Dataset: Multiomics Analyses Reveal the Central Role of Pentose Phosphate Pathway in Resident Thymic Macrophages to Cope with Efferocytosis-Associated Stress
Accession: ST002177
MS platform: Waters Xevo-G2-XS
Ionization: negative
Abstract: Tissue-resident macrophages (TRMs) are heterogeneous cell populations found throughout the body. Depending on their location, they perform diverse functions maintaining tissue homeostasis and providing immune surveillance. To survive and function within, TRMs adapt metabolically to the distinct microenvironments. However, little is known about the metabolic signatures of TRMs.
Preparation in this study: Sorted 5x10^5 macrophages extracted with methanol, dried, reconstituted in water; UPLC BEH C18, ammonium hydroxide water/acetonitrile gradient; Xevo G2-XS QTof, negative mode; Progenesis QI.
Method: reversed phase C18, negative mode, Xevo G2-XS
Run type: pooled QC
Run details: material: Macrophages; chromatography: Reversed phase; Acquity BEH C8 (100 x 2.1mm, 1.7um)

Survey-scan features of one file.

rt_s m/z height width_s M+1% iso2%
13 272.883 1.4e3 14 - -
25 254.920 1.5e3 31 - -
32 194.952 1.7e3 13 - -
38 406.903 1.5e3 5 - -
40 191.020 5.0e4 5 - -
44 386.032 1.4e4 5 - -
45 291.083 1.9e5 3 - -
52 824.724 1.5e5 5 - -
52 930.689 1.3e5 5 - -
53 400.868 5.1e5 7 - -
53 334.896 2.4e5 7 - -
53 162.960 2.2e5 7 - -
53 612.797 2.1e5 5 - -
53 228.932 1.8e5 7 - -
53 268.924 1.6e5 7 - -
53 440.860 1.6e5 6 - -
53 546.825 1.2e5 5 - -
53 506.833 8.9e4 5 - -
53 367.882 5.5e4 5 - -
53 480.853 4.7e4 5 - -
66 254.918 1.5e3 57 - -
72 180.840 1.6e3 55 - -
77 254.920 1.4e3 11 - -
82 232.935 2.1e3 86 - -
82 96.978 1.4e3 19 - -
82 272.882 1.2e3 9 - -
83 154.959 5.7e3 138 - -
88 267.073 2.5e4 3 - -
92 194.906 1.7e4 58 - -
92 172.960 7.1e3 60 - -
92 195.906 2.5e3 57 - -
92 250.947 2.1e3 90 - -
93 96.977 1.4e3 26 - -
94 194.951 1.5e3 13 - -
94 272.884 1.3e3 5 - -
97 177.903 2.3e3 55 - -
113 130.087 5.3e3 5 - -
125 259.120 3.6e3 4 - -
132 317.160 3.2e3 5 - -
137 171.102 5.8e3 4 - -
141 95.980 2.0e3 8 - -
144 177.055 2.3e4 6 - -
146 151.040 2.9e3 7 - -
147 194.906 1.8e4 61 - -
148 195.906 2.6e3 32 - -
149 177.903 2.1e3 12 - -
163 116.929 1.1e4 80 - -
170 171.138 3.1e3 8 - -
171 180.840 2.4e3 16 - -
171 95.980 2.4e3 13 - -
173 96.978 2.0e3 12 - -
174 149.995 2.2e3 16 - -
174 177.902 1.7e3 5 - -
184 309.171 1.5e4 3 - -
188 311.222 3.8e3 6 - -
191 178.842 6.7e3 103 - -
191 176.843 3.9e3 72 - -
191 180.840 2.7e3 10 - -
192 185.154 1.7e4 4 - -
192 149.995 2.7e3 11 - -
197 449.149 8.5e5 3 - -
198 159.085 1.9e6 4 - -
199 94.981 7.3e4 98 - -
201 199.170 3.0e5 4 - -
203 449.149 8.0e5 6 - -
204 176.843 3.6e3 26 - -
205 269.211 6.2e3 14 - -
206 390.239 1.5e4 4 - -
211 225.185 3.6e4 5 - -
211 213.186 3.0e4 5 - -
222 227.202 1.0e6 5 12 -
228 297.152 2.4e5 6 13 -
229 265.148 2.7e6 4 - -
232 253.217 4.4e5 5 12 -
233 241.217 4.9e5 3 11 -
234 178.843 5.5e3 4 - -
238 311.168 8.2e5 6 13 -
238 279.232 1.3e5 3 - -
238 281.247 1.3e4 7 - -
241 146.966 1.2e4 51 - -
244 255.360 9.7e5 3 - -
245 256.237 4.3e6 4 10 -
246 255.234 4.3e6 6 - -
248 325.184 1.1e6 8 15 -
248 135.971 1.1e4 57 - -
251 375.249 4.0e6 4 - -
253 281.249 8.0e5 3 15 -
256 524.298 6.1e4 4 - -
258 339.199 6.7e5 5 - -
259 269.249 1.2e6 5 - -
266 283.264 2.1e5 6 - -
268 149.995 8.2e3 4 - -
272 284.268 4.1e6 5 11 -
272 283.398 7.5e5 3 - -
278 256.236 9.7e3 13 - -
281 295.263 2.8e4 5 - -
281 146.966 1.3e4 17 - -
284 436.283 1.6e5 3 - -
292 297.279 1.1e5 8 15 -
301 94.981 8.7e4 34 - -
